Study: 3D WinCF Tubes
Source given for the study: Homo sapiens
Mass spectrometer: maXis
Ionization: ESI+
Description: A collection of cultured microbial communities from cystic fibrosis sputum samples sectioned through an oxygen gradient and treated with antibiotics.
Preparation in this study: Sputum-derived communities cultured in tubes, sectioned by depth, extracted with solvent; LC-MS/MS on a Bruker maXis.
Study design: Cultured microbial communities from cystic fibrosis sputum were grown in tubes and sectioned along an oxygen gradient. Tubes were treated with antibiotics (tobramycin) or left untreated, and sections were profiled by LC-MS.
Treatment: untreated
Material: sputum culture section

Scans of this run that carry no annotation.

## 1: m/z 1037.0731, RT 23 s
strong (>30%): 116.066
medium (5-30%): 922.010 175.115 923.010 194.027 808.574 517.877 117.099 195.041 188.010 117.071 174.891

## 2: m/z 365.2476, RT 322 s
strong (>30%): 233.188
medium (5-30%): 234.189 168.986 127.042 218.157 250.115 135.133 218.116 250.156 292.904 265.991 276.236 176.896 95.070 144.064 96.074 217.150 136.070 189.159 241.102 282.131 298.236 152.078 154.913 267.201 254.923 260.873 191.099
weak (<5%): 260.922 297.097 189.123 252.134

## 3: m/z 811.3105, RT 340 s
strong (>30%): 425.139
medium (5-30%): 426.140 379.049 176.062 246.107 500.843 160.999 551.163 498.004 541.068 562.062 428.140 654.738 425.241 285.192 510.889 163.067 480.234 377.232 384.194 534.967 632.988 642.949 409.156 427.139 636.112 759.738 450.801 614.879 293.204 480.962 594.131 184.075 301.078 532.923 151.001

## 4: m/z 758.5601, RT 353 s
strong (>30%): 184.069
medium (5-30%): 493.665 369.954 307.068 79.953 446.329 573.206 244.087 186.065 434.788 710.465 449.029 503.011 496.257 565.039 590.168 185.074 367.034 176.067 324.013 453.197 454.942 606.350 473.016 582.073 400.789 424.179 517.022 603.934 434.983 437.179 413.977 324.167 683.033 262.884 575.240

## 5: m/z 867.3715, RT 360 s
strong (>30%): 453.167 454.170
medium (5-30%): 455.166
weak (<5%): 437.190 456.177 626.089 451.781 330.750

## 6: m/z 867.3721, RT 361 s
strong (>30%): 453.167
medium (5-30%): 454.169 455.166 437.190
weak (<5%): 438.196 456.167

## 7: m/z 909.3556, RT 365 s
strong (>30%): 437.191 438.192
medium (5-30%): 499.159 495.144 439.207 491.133 496.157 492.130 497.152 505.113 471.162 323.974 509.135 323.091 269.047 489.130 490.144 453.675 233.240 226.941 500.197 500.157
weak (<5%): 438.742 403.484 402.821 287.038 135.073 119.079 396.067 493.237 810.667 906.222 138.832 499.251 856.022 493.126

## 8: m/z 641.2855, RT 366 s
strong (>30%): 367.147 300.111 434.183 233.070 434.683
medium (5-30%): 119.083 301.104 513.175 435.189 230.143 145.128 567.197 242.070 229.274 494.165 368.149 369.144 437.192 309.106 134.070 391.106 530.159 234.076 311.263 321.121 555.230 226.064 478.314 227.167 243.060 224.164 166.035 239.875 254.089 272.088 555.197

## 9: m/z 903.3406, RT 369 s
strong (>30%): 489.136 490.138 491.132
medium (5-30%): 471.161 415.208 509.133 259.066 437.188 492.243 297.026 119.082 472.166 201.073 366.160 488.345 281.045 484.955 508.175 487.177 481.337 347.076 401.961 507.136 261.080 454.158 489.440 501.137 556.220 867.373 368.721 489.075 493.142 310.366 453.660 488.156 495.125

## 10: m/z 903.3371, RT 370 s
strong (>30%): 489.134 490.133 491.135
medium (5-30%): 437.190 627.528 490.253 627.075 119.091 493.286 607.277 425.016 732.390 471.169 409.271 507.149 472.165 686.978 492.138 746.460 487.309 509.179 782.365 846.181 224.117 312.046 494.178 701.550 804.900 463.215 489.342 493.132 508.152 415.202 489.263 490.288 513.539

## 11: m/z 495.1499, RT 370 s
strong (>30%): 437.194
medium (5-30%): 438.196 185.072 85.061 185.156 295.096 104.098 172.997 162.993 493.357 124.983 435.290 290.894 457.048 475.415 393.252 379.207 196.078 367.134 240.217 220.076 119.080 182.077 309.022 98.972 247.064 331.174 340.918 348.176 327.023 216.894 218.857 485.266 185.002 310.026 419.286

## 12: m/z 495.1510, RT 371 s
strong (>30%): 437.191
medium (5-30%): 438.189 184.072 202.109 305.989 420.499 356.993 84.075 351.996 256.891 344.049 149.943 98.970 250.882 370.004 453.157 436.685 367.195 142.995 391.106 431.161 225.231 478.232 484.167 124.988 312.948 235.978 303.110 143.012 227.127 455.231 212.084 372.674 478.819 292.897 277.082

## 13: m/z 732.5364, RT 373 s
strong (>30%): 318.299 437.190 184.070
medium (5-30%): 300.291 280.957 175.129 282.282 301.289 321.139 318.352 436.847 469.025 185.080 186.940 450.307 276.831 319.293 511.112 538.878 547.868 212.084 599.098 259.120 320.164 596.104 117.086 147.058 259.062 264.243 499.793 569.329 206.102 493.158 569.106 172.224 320.299

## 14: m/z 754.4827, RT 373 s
strong (>30%): 437.190
medium (5-30%): 438.198 184.071 216.867 617.948 82.974 439.320 338.155 363.983 201.118 254.219 338.233 598.811 124.068 341.351 499.144
weak (<5%): 421.784 345.156 437.284 618.136 438.111 119.030 502.909 653.593 573.125 286.159 657.319 104.100 337.122 453.214 461.120 376.055 514.111 146.995 511.123 531.121

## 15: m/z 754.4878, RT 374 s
strong (>30%): 437.193 438.193 184.070
medium (5-30%): 439.191 449.944 233.192 137.937 189.156 380.951 299.328 254.130 649.042 279.058 281.057 379.261 436.759 348.027 403.045 661.648 573.482 337.995 556.341 556.669 657.298 373.795 623.004 202.103
weak (<5%): 685.327 291.195 297.035 329.948 339.074 635.390 237.991 321.011 338.251

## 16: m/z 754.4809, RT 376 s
strong (>30%): 437.189
medium (5-30%): 184.069 438.198 283.127 334.870 478.222 637.034 248.153 140.072 740.491 402.095 596.346 621.091 309.224 343.138 505.044 170.971 439.209 682.249 541.247 200.997 614.079 627.357 696.456 136.066 111.115 552.885 437.266 438.052 495.230 504.313 531.107 606.095 695.522 283.843 337.235

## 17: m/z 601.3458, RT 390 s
strong (>30%): 323.157
medium (5-30%): 324.161 322.270 323.270 325.163 282.273
weak (<5%): 323.202 355.439 325.288 142.046 108.050 554.181 489.320 219.171 550.420 319.183 324.054 104.101 207.136 247.966 269.873 163.107 302.172 303.113 320.249 216.124 253.272 546.249

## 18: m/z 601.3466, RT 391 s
strong (>30%): 323.158 324.159
medium (5-30%): 322.268 254.013 483.246 146.952 339.284
weak (<5%): 325.166 147.108 282.278 324.217 184.071 343.146 412.664 323.273 85.057 104.104 208.128 484.245 217.163 229.238 86.093 179.780 371.037 385.340 319.137 205.045 253.265 324.246 275.816 279.131 94.051 428.148 452.072 544.300 136.932

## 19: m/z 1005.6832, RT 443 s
strong (>30%): 524.368 525.370 546.349
medium (5-30%): 482.308 507.353 548.346 520.327 216.115 161.817 104.100 157.055 184.067 784.277 547.341 875.369 514.228 965.402 880.482 219.059 235.102 302.203 526.298 535.076 527.342 803.545 274.121 503.207 484.800 545.078 719.223 418.869 797.610 506.333 628.363 950.200 184.104

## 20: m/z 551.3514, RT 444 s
strong (>30%): 551.352
medium (5-30%): 184.071 415.293 465.243 363.239 95.091 306.215 121.062 297.138 331.180 102.085 186.092 134.994 158.091 169.037 171.049 190.084 207.064 220.105 489.282 365.011 395.070 372.194 490.309 200.110 399.182 468.852 223.126 341.299 367.319 413.346 267.026 377.146 136.056 299.139 211.751

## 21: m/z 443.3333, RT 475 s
strong (>30%): 443.333
medium (5-30%): 112.109 153.053 168.130 171.099 191.141 424.320 150.094 232.040 51.024 426.046 357.174 283.272 164.930 242.122 441.296 282.062 141.916 167.072 340.343 184.084 135.115 338.358 238.108 238.170 196.079 162.061 315.988 343.161 379.769 427.204 284.964 294.179 381.107 425.324 327.023

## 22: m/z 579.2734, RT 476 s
strong (>30%): 579.275
medium (5-30%): 576.348 576.413 184.076 520.291 347.139 518.380 573.698 169.041 233.068 254.197 576.496 357.117 179.119 434.279 457.410 577.413 528.038 222.086 405.388 104.017 123.107 376.337 165.112 227.136 408.419 244.125 496.192 223.154 445.961 506.362 561.257 439.427 111.075 251.192 282.279

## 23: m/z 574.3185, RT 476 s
strong (>30%): 119.081
medium (5-30%): 271.146 489.298 325.260 134.038 135.080 88.035 133.031 369.341 481.211 572.317 184.075 275.018 355.204 87.968 131.008 309.150 117.064 171.042 239.155 533.309 187.073 420.247 437.346 278.169 385.193 118.039 234.149 251.088 252.093 270.099 109.094 225.062 235.127 134.941 156.979

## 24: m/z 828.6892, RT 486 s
strong (>30%): 184.069
medium (5-30%): 648.630 264.266 631.625 185.072 687.628 630.611 810.633 649.623 282.305 123.118 393.255 159.093 232.070 403.280 364.221 749.509 782.558 729.089 762.534 53.056 324.024 444.328 689.564 689.643 726.563 252.273 769.473 813.670 197.132 760.532 282.273 401.207 688.249 815.315 619.621

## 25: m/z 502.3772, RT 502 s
strong (>30%): 502.381
medium (5-30%): 500.255 184.069 147.113 341.219 130.058 500.718 293.285 133.093 476.134 335.216 137.137 266.124 343.282 127.110 389.221 253.054 387.314 156.113 254.993 253.164 235.123 283.171 437.291 461.227 125.078 433.260 167.032 401.904 478.562 222.118 294.308 465.094

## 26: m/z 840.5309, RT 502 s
strong (>30%): 184.070
medium (5-30%): 577.508 264.266 542.488 632.662 783.573 115.041 725.546 168.067 557.359 782.579 86.090 164.000 339.283 578.425 578.520 205.082 291.189 644.625 837.647 140.063 398.766 445.154 577.006 579.544 603.551 781.551 836.628 106.104 313.265 664.480 265.278 478.306 499.744 597.474 656.580

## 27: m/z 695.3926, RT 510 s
strong (>30%): 695.385
medium (5-30%): 184.071 199.124 138.053 265.268 445.284 239.223 551.516 133.089 631.513 258.139 523.243 390.184 508.376 215.132 186.812 647.433 164.930 176.120 352.936 283.288 509.421 552.548 553.543 408.330 550.518 691.262 413.201 553.361 634.388 409.146 449.156 407.238 461.111 483.200 632.422

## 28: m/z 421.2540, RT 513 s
strong (>30%): 421.252 153.051 171.133
medium (5-30%): 124.997 309.128 326.304 376.317 79.049 148.929 236.136 172.135 197.123 184.920 312.259 99.039 151.013 109.027 154.052 185.077 228.152 336.192 151.075 195.024 203.142 230.114 361.351 86.089 130.994 184.064 362.236 303.110 378.243 219.104 299.180 247.065 339.209

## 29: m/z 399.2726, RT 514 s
strong (>30%): 153.052
medium (5-30%): 125.058 184.070 139.034 154.057 80.052 81.065 96.035 265.266 321.096 334.259 279.137 366.395 165.078 141.017 153.021 256.111 397.283 151.013 170.000 93.016 338.053 379.292 123.085 135.110 163.008 183.932 227.127 296.142 197.129 223.171 225.115 325.141 331.231 264.263 226.917

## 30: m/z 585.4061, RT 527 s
strong (>30%): 280.154 262.139 234.147 421.252
medium (5-30%): 278.135 235.127 201.129 104.102 232.127 438.373 131.176 354.226 399.383 201.033 397.368 342.295 355.226 174.126 257.034 91.077 99.113 219.151 244.129 155.007 168.075 416.274 189.126 276.123 105.064 228.997 181.134 310.173 149.121 163.074 208.133 150.850

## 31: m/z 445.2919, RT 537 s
strong (>30%): 445.291
medium (5-30%): 333.166 389.227 390.232 360.213 175.072 334.166 278.116 154.058 333.315 388.222
weak (<5%): 210.117 252.908 111.107 181.047 169.115 209.119 150.094 174.081 211.144 211.121 392.235 346.213 191.100 237.134 239.143 184.073 263.236 189.235 332.162 120.080 204.129 443.361 310.306 109.057 153.051

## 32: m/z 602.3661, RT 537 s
strong (>30%): 602.364 292.151
medium (5-30%): 542.346 274.140 543.349 228.135 490.240 246.145 293.153 482.321 370.196 201.125 184.071 256.133 349.211 219.132 311.166 430.216 491.274 174.063 486.283 431.217 133.080 294.156 198.085 418.220 369.189 107.079 130.074 248.135 487.273 117.077 109.096 216.132 381.235 600.486

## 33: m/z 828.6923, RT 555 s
strong (>30%): 184.070
medium (5-30%): 264.266 630.618 631.616 810.728 185.072
weak (<5%): 146.976 648.627 265.267 86.090 384.389 648.529 689.632 366.371 618.619 649.629 670.635 102.074 186.078 306.996 370.356 282.274 462.342 687.629 688.645 826.552 210.088 55.904 478.319 551.509 606.577 266.270 773.514 105.070 396.396 654.581

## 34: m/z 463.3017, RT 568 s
strong (>30%): 463.302
medium (5-30%): 157.046 360.208 351.173 420.165 181.040 178.118 183.046 141.056 277.112 236.124
weak (<5%): 109.064 415.330 447.061 460.335 239.061 352.186 379.199 456.054 137.056 155.104 165.127 97.100 317.151 333.126 110.070 357.756 353.191 153.048 335.369 226.163 272.197 359.812 408.234 283.238 461.295

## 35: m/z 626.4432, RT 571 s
strong (>30%): 266.137 308.147
medium (5-30%): 238.099 248.125 200.091 281.046 159.078 464.309 371.099 149.073 568.409 205.122 249.153 275.179 144.080 220.130 267.143 194.121 344.166 180.097 364.203 363.199 382.268 478.323 129.148 214.174 624.499 176.139 331.232 186.074 73.004 457.285 220.182 118.084 150.038 187.114

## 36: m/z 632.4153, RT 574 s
strong (>30%): 632.414 266.136 293.168
medium (5-30%): 477.319 319.191 220.133 249.140 267.139 80.043 101.068 335.230 192.057 199.146 265.271 120.075 145.095 159.083 251.089 205.817 459.255 417.297 215.126 264.262 169.040 264.298 503.238 570.368 184.061 117.084 222.141 267.081 522.420 128.893 161.072 630.388 197.017

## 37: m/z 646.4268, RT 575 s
strong (>30%): 646.425 644.410
medium (5-30%): 320.144 234.146 283.115 241.109 584.387 586.397 534.305 585.404 264.269 280.151 274.142 177.090 265.105 284.117 246.145 262.144 223.093 474.278 207.137 589.382 205.085 587.409
weak (<5%): 195.100 263.119 190.139 292.153 159.078 363.159 475.288 362.151 535.300 323.107 224.096 216.130

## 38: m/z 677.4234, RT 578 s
strong (>30%): 677.423
medium (5-30%): 617.400 551.325 618.400 505.274 279.083 674.460 495.266 675.456 506.281 619.408 663.448 552.336 235.091
weak (<5%): 565.290 607.388 439.202 608.390 573.412 139.083 226.026 675.611 297.095 420.328 562.321 251.040 298.100 236.096 576.527 207.104 205.089 674.587 166.089 208.108 280.090 291.138

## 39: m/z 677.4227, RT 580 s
strong (>30%): 677.423
medium (5-30%): 607.398 617.402 505.277 674.463 663.452 565.302 618.408 495.263 675.456 551.324 279.080 280.087 393.152 619.417 297.095 506.283 607.449 496.272 675.614 621.413 435.173 566.294 603.362 262.073 101.066 95.078
weak (<5%): 263.078 562.321 581.782 235.118 547.307 221.119 608.385 561.672 189.126

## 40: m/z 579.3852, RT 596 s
strong (>30%): 579.385 577.368
medium (5-30%): 118.083 577.522 467.256 466.248 238.107 103.050 326.303 250.143 223.121 109.066 180.991 156.816 239.228 310.158 465.256 72.891 148.074 224.152 264.257 339.242 235.135 159.113 167.094 391.172 111.041 523.323 154.045 161.054 197.224 211.095 468.291 478.366 193.072 121.095
